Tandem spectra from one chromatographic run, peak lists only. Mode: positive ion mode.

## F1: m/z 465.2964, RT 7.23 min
[368.352,1000] [465.296,673] [311.295,647]
[328.321,262] [123.043,150] [102.096,55]
[412.374,51] [123.121,40] [215.148,35]
[111.081,29] [114.005,28] [245.167,27]
[95.090,27] [109.100,26]

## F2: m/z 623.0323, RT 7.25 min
[540.006,1000] [623.033,865] [558.017,357]
[477.989,340] [475.994,263] [393.970,238]
[455.988,183] [415.974,155] [413.977,142]
[331.954,119] [541.009,114] [351.959,84]
[289.942,68] [395.969,53]

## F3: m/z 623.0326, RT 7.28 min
[540.007,1000] [623.033,868] [477.989,399]
[558.017,322] [393.971,227] [475.996,192]
[455.988,188] [415.973,141] [413.977,127]
[541.010,124] [331.954,106] [351.958,95]
[289.942,67] [457.985,52]

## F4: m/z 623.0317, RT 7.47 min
[540.006,1000] [623.032,945] [477.988,366]
[558.018,300] [455.985,215] [393.969,213]
[475.993,209] [413.976,152] [415.972,151]
[541.010,105] [331.951,101] [457.981,67]
[351.961,58] [289.942,48]

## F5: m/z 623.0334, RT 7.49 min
[540.007,1000] [623.032,941] [477.989,400]
[558.018,290] [393.972,270] [475.993,244]
[455.987,214] [541.007,157] [415.970,139]
[331.955,114] [413.978,114] [351.959,69]
[287.945,66] [457.980,66]

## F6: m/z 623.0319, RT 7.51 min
[540.005,1000] [623.032,862] [477.989,370]
[558.017,287] [393.970,244] [475.993,226]
[455.987,204] [413.977,157] [415.972,146]
[541.009,126] [331.953,125] [351.958,99]
[457.982,77] [289.945,76]

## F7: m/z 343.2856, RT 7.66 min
[184.074,1000] [208.205,485] [206.192,223]
[124.999,102] [209.209,75] [185.077,67]
[207.194,64] [186.083,56] [102.091,55]
[194.195,52] [324.369,42] [341.396,40]
[340.402,36] [95.091,32]

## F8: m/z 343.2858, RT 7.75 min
[184.074,1000] [208.207,582] [209.209,134]
[125.001,101] [206.195,63] [312.327,54]
[207.195,44] [149.132,40] [219.212,31]
[202.114,29] [341.363,29] [133.099,29]
[173.110,29] [167.152,28]

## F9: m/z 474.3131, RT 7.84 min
[362.188,1000] [306.124,675] [250.062,436]
[363.191,154] [418.247,102] [307.132,91]
[251.066,44] [147.118,34] [474.313,33]
[174.035,29] [419.254,28] [195.101,21]

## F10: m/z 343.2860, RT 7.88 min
[184.075,1000] [208.206,602] [209.210,126]
[185.077,67] [206.190,67] [125.001,65]
[312.326,61] [180.184,56] [311.296,36]
[341.391,25] [341.310,25] [149.104,25]
[181.183,25] [341.245,23]

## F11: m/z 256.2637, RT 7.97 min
[256.262,1000] [189.118,118] [213.113,96]
[238.259,66] [98.100,65] [238.226,55]
[239.256,51] [241.044,50] [174.078,45]
[238.088,44]

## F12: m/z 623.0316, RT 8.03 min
[540.007,1000] [623.033,957] [477.989,370]
[558.015,300] [475.993,226] [393.972,223]
[455.986,191] [331.954,135] [413.976,126]
[541.010,111] [415.972,108] [351.960,94]
[331.187,88] [620.707,82]

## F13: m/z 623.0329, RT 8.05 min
[540.006,1000] [623.031,971] [477.989,442]
[558.016,350] [475.993,255] [455.988,202]
[393.970,176] [413.978,153] [415.974,151]
[331.956,130] [541.011,104] [620.703,90]
[351.963,87] [457.983,70]

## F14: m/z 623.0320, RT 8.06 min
[540.006,1000] [623.033,934] [477.989,372]
[558.016,285] [475.993,201] [393.971,190]
[455.987,185] [413.979,139] [331.954,128]
[415.975,116] [541.011,103] [620.704,100]
[373.964,61] [351.964,60]

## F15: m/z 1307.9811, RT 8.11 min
[451.317,1000] [452.321,287] [469.327,205]
[879.647,75] [470.332,61] [880.651,47]
[453.325,45]

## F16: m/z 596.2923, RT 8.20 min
[596.293,1000] [593.679,136] [497.281,51]
[594.686,38] [592.677,29] [441.215,23]
[498.281,22] [449.298,9] [282.277,6]
[593.392,6] [309.119,5] [300.289,5]

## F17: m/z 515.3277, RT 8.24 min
[403.202,1000] [347.138,825] [291.076,419]
[404.206,214] [459.266,184] [197.038,137]
[348.145,134] [292.082,88] [215.047,73]
[460.265,39] [147.117,37] [405.206,37]
[273.066,30] [385.196,29]

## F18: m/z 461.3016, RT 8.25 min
[461.301,1000] [459.349,12] [411.317,11]
[179.078,9] [409.314,9] [194.984,9]
[307.190,8] [317.240,8] [459.279,8]
[149.036,8] [352.192,8] [169.084,8]
[239.137,8] [348.162,8]

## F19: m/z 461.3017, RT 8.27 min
[461.297,1000] [121.100,124] [459.377,113]
[315.235,77] [113.101,68] [274.181,66]
[279.204,66] [151.109,62] [239.133,61]
[177.164,55] [327.796,55] [130.073,54]
[161.129,50] [180.144,48]

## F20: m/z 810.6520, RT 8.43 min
[340.393,1000] [184.073,799] [361.192,759]
[417.256,745] [473.316,411] [418.256,218]
[341.396,208] [207.998,202] [362.194,178]
[474.321,120] [305.130,68] [185.078,47]
[666.420,45] [808.577,39]

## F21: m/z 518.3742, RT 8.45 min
[361.193,1000] [417.254,371] [362.192,148]
[305.132,129] [473.322,100] [306.135,61]
[418.261,59] [363.204,47] [249.067,44]
[419.251,36] [357.246,31] [250.068,30]
[128.142,30] [283.323,29]

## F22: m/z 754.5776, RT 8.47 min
[184.073,1000] [613.553,416] [614.562,142]
[570.527,105] [275.238,89] [257.228,89]
[274.255,89] [276.265,87] [611.539,75]
[245.225,67] [694.513,65] [146.985,64]
[330.279,64] [292.262,60]

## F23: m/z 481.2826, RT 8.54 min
[481.284,1000] [368.357,41] [340.392,27]
[257.305,22] [283.261,21] [382.377,21]
[228.271,19] [441.310,19] [193.199,17]
[127.062,17] [339.288,17] [478.538,16]
[284.336,16] [154.089,16]

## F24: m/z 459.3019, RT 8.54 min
[235.052,1000] [291.114,912] [347.176,585]
[292.118,257] [236.055,157] [348.179,113]
[456.343,52] [95.055,48] [403.229,47]
[119.087,46] [107.087,41] [147.119,40]
[457.351,35] [203.183,34]

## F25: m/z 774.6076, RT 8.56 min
[184.074,1000] [294.278,396] [276.268,332]
[594.544,262] [300.290,197] [576.534,183]
[259.243,171] [282.278,169] [277.252,166]
[595.548,102] [558.523,82] [205.196,79]
[577.537,73] [185.077,71]

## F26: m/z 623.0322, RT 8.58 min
[623.032,1000] [540.005,991] [477.989,351]
[558.016,316] [475.993,210] [620.705,203]
[455.988,201] [393.970,200] [415.971,139]
[541.008,112] [413.978,110] [331.953,88]
[351.962,87] [289.941,63]

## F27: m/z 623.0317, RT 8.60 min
[623.031,1000] [540.006,925] [477.990,370]
[558.015,343] [475.994,206] [393.970,201]
[620.706,187] [455.988,177] [415.972,156]
[413.976,130] [331.953,109] [541.008,105]
[351.958,86] [289.944,61]

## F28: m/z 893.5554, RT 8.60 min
[582.331,1000] [583.337,420] [599.334,331]
[567.308,297] [581.321,279] [259.130,245]
[600.340,198] [568.312,164] [639.399,164]
[508.260,159] [641.384,141] [525.261,126]
[656.409,126] [260.135,108]

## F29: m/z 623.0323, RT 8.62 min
[623.032,1000] [540.006,967] [312.326,942]
[477.989,359] [558.015,336] [475.994,256]
[620.706,228] [455.988,207] [313.329,177]
[393.970,167] [415.971,138] [413.976,130]
[541.009,123] [331.952,115]

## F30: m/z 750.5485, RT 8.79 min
[750.549,1000] [184.073,60] [164.010,16]
[337.274,13] [613.555,11] [496.324,9]
[588.491,8] [474.374,8] [185.079,8]
[570.491,7] [514.409,7] [120.965,6]

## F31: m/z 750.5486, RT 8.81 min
[750.548,1000] [184.074,72] [164.010,39]
[707.483,26] [439.224,25] [337.273,19]
[613.553,17] [120.964,17] [705.481,16]
[496.315,12] [146.981,12] [320.259,12]
[611.528,12] [570.509,10]

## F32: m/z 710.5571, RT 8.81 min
[276.269,1000] [184.074,481] [272.257,181]
[277.270,161] [294.280,152] [570.520,152]
[259.249,126] [707.554,100] [708.550,87]
[530.504,82] [121.105,77] [262.258,68]
[331.181,67] [133.102,66]

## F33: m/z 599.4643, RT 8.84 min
[599.461,1000] [319.223,531] [124.089,151]
[320.226,129] [597.506,36] [282.286,33]
[321.232,32] [133.104,30] [317.203,29]
[596.622,28] [125.081,25] [142.117,23]
[313.323,23] [596.518,22]

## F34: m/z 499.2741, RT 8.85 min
[499.275,1000] [496.574,196] [219.176,183]
[121.103,100] [300.334,94] [497.380,90]
[456.332,90] [496.493,86] [497.562,77]
[478.521,69] [97.080,55] [315.234,55]
[301.334,54] [145.101,49]

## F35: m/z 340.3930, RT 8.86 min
[340.391,1000] [338.343,117] [102.094,96]
[242.246,43] [158.154,38] [214.215,37]
[200.203,35] [172.166,33] [144.141,32]
[114.093,30] [116.109,28] [186.186,26]
[97.104,25] [228.227,23]

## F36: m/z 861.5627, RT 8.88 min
[624.413,1000] [549.333,699] [623.406,651]
[550.338,642] [641.418,574] [567.344,486]
[625.417,416] [568.349,349] [259.131,349]
[609.390,326] [260.138,298] [787.490,290]
[493.270,258] [642.424,257]

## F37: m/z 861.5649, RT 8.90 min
[549.334,1000] [567.345,778] [550.340,776]
[493.273,396] [551.347,359] [624.412,338]
[568.349,289] [623.410,221] [754.491,174]
[494.277,170] [787.488,163] [641.422,150]
[603.537,149] [539.353,147]

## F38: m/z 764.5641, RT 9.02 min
[184.074,1000] [764.564,357] [185.076,115]
[186.079,42]

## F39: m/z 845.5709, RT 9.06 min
[550.342,1000] [551.342,456] [259.133,345]
[568.348,235] [625.419,207] [493.271,202]
[609.393,191] [624.416,177] [845.566,171]
[772.500,159] [514.351,132] [607.419,132]
[552.349,132] [553.358,120]

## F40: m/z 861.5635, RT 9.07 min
[787.491,1000] [788.495,635] [789.499,176]
[861.565,155] [759.495,152] [805.500,76]
[760.499,75] [786.480,69] [259.130,57]
[603.534,52] [510.273,50] [806.508,44]
[844.555,38] [843.547,38]

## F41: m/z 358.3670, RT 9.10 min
[284.330,1000] [282.317,590] [356.418,399]
[285.335,242] [355.411,180] [283.322,77]
[125.001,56] [354.408,43] [226.251,43]
[355.366,40] [271.088,39] [268.301,35]
[136.072,34] [355.286,34]

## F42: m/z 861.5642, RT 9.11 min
[787.491,1000] [788.491,580] [861.559,212]
[603.533,186] [789.493,183] [601.527,157]
[711.398,150] [759.502,131] [283.021,127]
[760.495,102] [712.395,92] [786.475,77]
[844.565,76] [790.503,72]

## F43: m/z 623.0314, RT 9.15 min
[540.006,1000] [623.031,883] [620.708,449]
[477.990,383] [558.017,346] [455.988,225]
[475.993,206] [393.970,164] [413.973,143]
[331.953,135] [541.006,126] [415.971,125]
[351.961,85] [457.987,69]

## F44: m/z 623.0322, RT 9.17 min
[623.033,1000] [540.005,868] [620.705,489]
[477.989,392] [558.017,266] [455.985,211]
[393.971,196] [475.992,172] [413.978,145]
[331.954,99] [415.973,99] [541.008,95]
[351.961,84] [457.984,82]

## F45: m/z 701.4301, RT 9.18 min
[701.431,1000] [184.073,74] [561.524,34]
[562.528,17] [563.544,14] [402.290,9]
[698.527,8] [495.257,6] [699.524,6]
[338.278,6] [313.275,5] [306.287,5]
[467.330,5]

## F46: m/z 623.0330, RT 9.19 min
[540.007,1000] [623.033,996] [620.707,576]
[477.990,465] [558.018,320] [475.995,277]
[393.971,225] [455.987,187] [415.971,162]
[413.975,158] [331.953,125] [351.961,91]
[541.007,88] [125.994,65]

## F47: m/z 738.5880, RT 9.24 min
[276.269,1000] [184.074,562] [277.270,193]
[294.280,144] [300.289,143] [560.535,91]
[558.522,88] [396.342,79] [259.243,74]
[738.583,68] [366.338,58] [185.076,53]
[247.243,47] [601.511,44]

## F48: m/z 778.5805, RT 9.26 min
[778.580,1000] [184.074,141] [146.983,35]
[597.489,25] [721.476,16] [496.326,13]
[575.495,12] [598.487,11] [599.510,9]
[219.177,9] [723.496,9] [556.427,6]
[500.394,5] [774.610,5]

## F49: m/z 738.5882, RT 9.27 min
[276.268,1000] [184.075,545] [277.273,193]
[259.240,168] [647.424,123] [558.524,112]
[164.007,108] [294.279,105] [300.289,99]
[247.239,74] [601.518,64] [366.337,64]
[396.349,62] [648.421,57]

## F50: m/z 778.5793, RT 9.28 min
[778.580,1000] [184.075,192] [146.983,111]
[597.482,98] [721.473,54] [575.505,39]
[598.492,34] [723.497,25] [722.482,22]
[599.486,20] [500.393,13] [219.180,12]
[775.564,12] [164.993,11]

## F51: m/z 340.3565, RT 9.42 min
[340.355,1000] [338.336,149] [322.347,128]
[174.088,37] [97.105,32] [294.120,31]
[308.339,30] [182.104,29] [263.137,28]
[114.095,27] [238.249,26] [301.334,26]
[149.070,26] [164.036,26]

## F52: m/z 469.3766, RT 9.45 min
[287.176,1000] [469.379,568] [104.971,537]
[466.546,426] [467.540,380] [356.397,84]
[288.175,80] [212.240,79] [305.193,73]
[130.088,69] [328.375,61] [151.151,61]
[333.222,61] [109.106,60]

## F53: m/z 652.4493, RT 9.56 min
[495.265,1000] [551.330,582] [496.269,369]
[439.203,342] [607.392,251] [552.330,185]
[608.399,106] [440.206,95] [383.139,95]
[649.745,90] [553.335,56] [650.741,48]
[650.681,42] [497.270,41]

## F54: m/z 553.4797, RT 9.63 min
[553.480,1000] [296.329,136] [550.626,112]
[550.597,87] [551.613,65] [297.333,47]
[284.334,22] [356.389,19] [385.296,16]
[300.325,15] [534.601,13] [267.271,13]
[324.359,11] [509.382,11]

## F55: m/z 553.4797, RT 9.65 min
[553.479,1000] [550.622,94] [296.331,90]
[551.621,72] [550.590,63] [267.268,36]
[297.334,30] [385.288,21] [356.390,20]
[357.390,17] [534.598,16] [284.334,15]
[340.393,13] [300.325,13]

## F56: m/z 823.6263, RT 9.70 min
[823.627,1000] [307.266,34] [308.264,18]
[739.500,10] [109.102,9] [740.523,8]
[262.260,8] [198.129,8] [133.096,7]
[309.266,7] [135.120,7] [219.179,7]
[739.553,7] [106.039,6]

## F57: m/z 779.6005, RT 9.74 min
[779.600,1000] [184.074,579] [146.983,75]
[597.480,29] [721.472,26] [307.259,20]
[599.502,19] [308.271,15] [577.516,12]

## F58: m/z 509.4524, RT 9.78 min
[509.453,1000] [284.331,40] [256.299,28]
[341.266,25] [285.334,7] [507.564,7]
[257.305,6] [342.265,6] [283.265,5]

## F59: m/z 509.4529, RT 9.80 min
[509.453,1000] [256.299,39] [284.329,26]
[341.265,22] [507.411,11] [338.378,10]
[507.370,9] [506.569,9] [256.266,9]
[356.386,8] [257.305,8] [283.263,6]

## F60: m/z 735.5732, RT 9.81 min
[735.574,1000] [184.074,84] [599.500,14]
[308.270,13] [307.259,11] [164.011,10]
[120.968,10] [591.557,10] [623.387,9]
[185.079,9] [511.257,9] [590.558,8]
[567.324,7] [573.486,7]

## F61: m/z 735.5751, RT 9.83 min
[735.575,1000] [184.075,107] [308.266,29]
[590.556,18] [164.006,17] [599.504,17]
[591.556,17] [120.969,14] [307.263,12]
[185.078,11] [592.567,11] [474.374,9]
[573.488,9] [595.474,9]

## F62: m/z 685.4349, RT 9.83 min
[685.435,1000] [497.274,166] [629.367,152]
[498.282,50] [423.209,43] [630.366,41]
[307.267,38] [573.307,34] [441.206,28]
[361.251,20] [95.090,17] [429.273,14]
[221.138,13] [442.221,13]

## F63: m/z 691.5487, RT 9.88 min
[691.549,1000] [688.449,8] [308.264,8]

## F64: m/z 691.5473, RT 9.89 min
[691.548,1000] [523.368,5]

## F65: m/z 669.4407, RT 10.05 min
[669.438,1000] [482.256,19] [347.220,18]
[537.336,18] [667.562,16] [171.062,15]
[667.514,14] [293.142,12] [336.365,12]
[593.391,12] [313.248,11] [163.150,11]
[191.113,11] [204.125,11]

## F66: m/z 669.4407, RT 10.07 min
[669.440,1000] [311.290,160] [149.134,159]
[482.253,149] [483.261,84] [251.123,72]
[154.151,63] [249.160,62] [273.256,60]
[622.021,59] [347.222,56] [496.270,56]
[206.099,55] [380.386,54]

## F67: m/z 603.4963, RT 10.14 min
[601.482,1000] [603.494,752] [142.159,219]
[284.291,176] [601.537,175] [284.335,131]
[600.532,130] [269.247,106] [326.358,106]
[323.328,102] [136.123,101] [267.268,84]
[314.295,78] [601.397,78]

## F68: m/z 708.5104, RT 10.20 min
[551.327,1000] [495.264,988] [607.390,757]
[663.452,434] [552.332,341] [496.268,321]
[608.393,319] [439.203,201] [664.455,181]
[609.399,71] [553.338,68] [497.272,67]
[440.206,43] [665.465,37]

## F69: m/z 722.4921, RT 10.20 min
[685.434,1000] [495.265,589] [551.327,566]
[607.389,355] [552.332,182] [663.453,182]
[496.267,175] [608.394,154] [439.200,110]
[664.455,74] [553.330,43] [686.441,38]
[440.203,35] [497.275,34]

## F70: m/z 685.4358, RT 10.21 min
[685.436,1000]

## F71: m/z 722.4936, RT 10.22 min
[685.437,1000] [495.267,700] [551.328,579]
[607.391,345] [552.334,204] [496.270,183]
[663.456,171] [608.394,158] [439.205,142]
[664.458,67] [686.441,56] [609.398,45]
[497.279,41] [553.335,35]

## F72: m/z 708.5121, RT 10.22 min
[551.328,1000] [495.260,543] [608.388,443]
[607.392,372] [496.269,294] [439.201,229]
[552.334,220] [663.454,205] [664.462,156]
[553.328,116] [607.342,106] [663.405,42]
[383.142,41] [363.175,38]

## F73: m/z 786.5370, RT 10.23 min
[184.074,1000] [124.089,434] [607.386,109]
[551.325,87] [495.262,79] [185.076,53]
[496.270,41] [123.092,40] [608.397,33]
[552.328,29] [125.088,28] [664.458,22]
[663.460,20]

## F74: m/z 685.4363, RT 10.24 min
[685.436,1000]

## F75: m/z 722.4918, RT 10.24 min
[685.437,1000] [495.265,684] [551.329,589]
[607.393,504] [552.334,227] [663.457,209]
[608.394,150] [496.270,147] [439.202,97]
[664.462,81] [686.442,56] [497.272,37]
[553.337,34] [665.462,33]

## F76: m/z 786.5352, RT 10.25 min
[184.074,1000] [124.089,429] [551.327,121]
[607.389,117] [495.264,78] [125.086,77]
[185.078,75] [552.332,64] [663.459,53]
[608.395,44] [123.094,41] [496.263,31]
[664.462,27] [125.004,25]

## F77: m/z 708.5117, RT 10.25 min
[551.328,1000] [495.267,931] [607.389,705]
[663.457,530] [552.332,336] [608.400,306]
[664.454,271] [439.201,233] [496.263,199]
[383.144,104] [283.265,103] [497.269,88]
[553.332,72] [440.198,69]

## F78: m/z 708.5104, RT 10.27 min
[551.328,1000] [495.265,968] [607.390,869]
[663.453,525] [552.332,370] [608.392,324]
[496.270,254] [664.458,211] [439.202,165]
[609.394,92] [553.335,81] [497.272,74]
[665.459,65] [440.204,48]

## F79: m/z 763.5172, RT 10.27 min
[101.073,1000] [184.074,445] [164.009,206]
[120.968,151] [603.533,102] [625.519,95]
[102.131,76] [723.491,59] [98.071,52]
[604.542,46] [102.074,43] [621.490,38]
[626.520,36] [185.077,32]

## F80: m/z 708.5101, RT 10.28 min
[551.328,1000] [495.265,900] [607.391,830]
[663.453,418] [552.331,348] [608.392,303]
[496.269,291] [664.458,186] [439.203,151]
[553.335,97] [609.394,73] [665.457,54]
[497.271,41] [440.205,34]

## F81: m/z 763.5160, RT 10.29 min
[101.073,1000] [184.074,627] [164.009,475]
[625.515,262] [603.538,151] [723.488,147]
[120.967,125] [626.518,87] [185.079,77]
[102.128,70] [604.539,66] [98.075,59]
[265.253,55] [146.001,49]

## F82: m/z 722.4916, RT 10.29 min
[685.434,1000] [495.264,406] [551.327,389]
[607.388,269] [552.332,152] [663.453,129]
[496.268,128] [608.392,115] [439.202,89]
[664.454,55] [686.437,41] [609.396,29]
[553.338,20]

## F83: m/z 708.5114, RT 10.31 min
[551.329,1000] [495.265,890] [607.391,865]
[552.330,381] [663.452,374] [496.268,324]
[608.393,295] [439.202,190] [664.456,188]
[553.338,78] [609.396,68] [665.460,45]
[497.269,40] [440.207,39]

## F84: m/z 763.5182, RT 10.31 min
[101.073,1000] [184.074,930] [164.008,527]
[120.967,273] [603.537,255] [625.515,253]
[185.077,183] [723.491,137] [626.522,93]
[102.077,82] [265.253,76] [763.527,65]
[102.131,60] [621.486,52]

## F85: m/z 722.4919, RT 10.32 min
[685.435,1000] [551.328,417] [495.265,404]
[607.390,296] [663.452,162] [496.269,132]
[552.332,130] [608.395,91] [439.203,78]
[664.460,46] [686.441,40] [553.336,39]
[609.396,30]

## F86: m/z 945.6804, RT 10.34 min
[945.681,1000] [331.188,311] [649.450,122]
[650.450,65] [332.193,56] [651.443,51]
[637.480,51] [335.221,31] [665.445,29]
[650.389,23] [652.466,20] [347.029,19]
[599.499,18] [943.726,17]

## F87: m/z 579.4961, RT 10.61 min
[579.492,1000] [300.325,113] [295.304,46]
[577.454,43] [296.338,42] [177.055,40]
[537.421,35] [284.328,29] [239.236,28]
[310.353,24] [145.030,23] [268.304,23]
[339.382,22] [285.285,20]

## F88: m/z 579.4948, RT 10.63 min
[579.496,1000] [300.329,167] [268.276,53]
[177.055,52] [267.276,52] [282.283,46]
[577.651,42] [324.375,41] [296.299,38]
[154.132,37] [329.362,37] [99.045,36]
[163.145,36] [241.134,35]

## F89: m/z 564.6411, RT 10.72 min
[564.642,1000] [328.359,43] [312.368,32]
[284.294,17] [562.624,15] [97.102,14]
[562.456,14] [284.330,14] [562.662,13]
[310.308,13] [132.993,12] [213.012,11]
[354.380,11] [199.060,11]

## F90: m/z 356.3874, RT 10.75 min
[354.405,1000] [244.265,160] [226.256,100]
[123.026,46] [291.198,43] [228.266,36]
[156.176,35]

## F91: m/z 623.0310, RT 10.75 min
[620.706,1000] [540.008,901] [623.030,724]
[477.983,404] [300.324,276] [415.972,208]
[558.024,204] [413.980,197] [393.969,190]
[455.985,180] [331.951,155] [457.975,129]
[541.006,120] [329.960,119]

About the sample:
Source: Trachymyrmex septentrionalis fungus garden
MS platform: maXis
This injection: method: C18 reversed phase, ESI positive, maXis Q-TOF; extract: dichloromethane:methanol 2:1; material: fungus garden
Study: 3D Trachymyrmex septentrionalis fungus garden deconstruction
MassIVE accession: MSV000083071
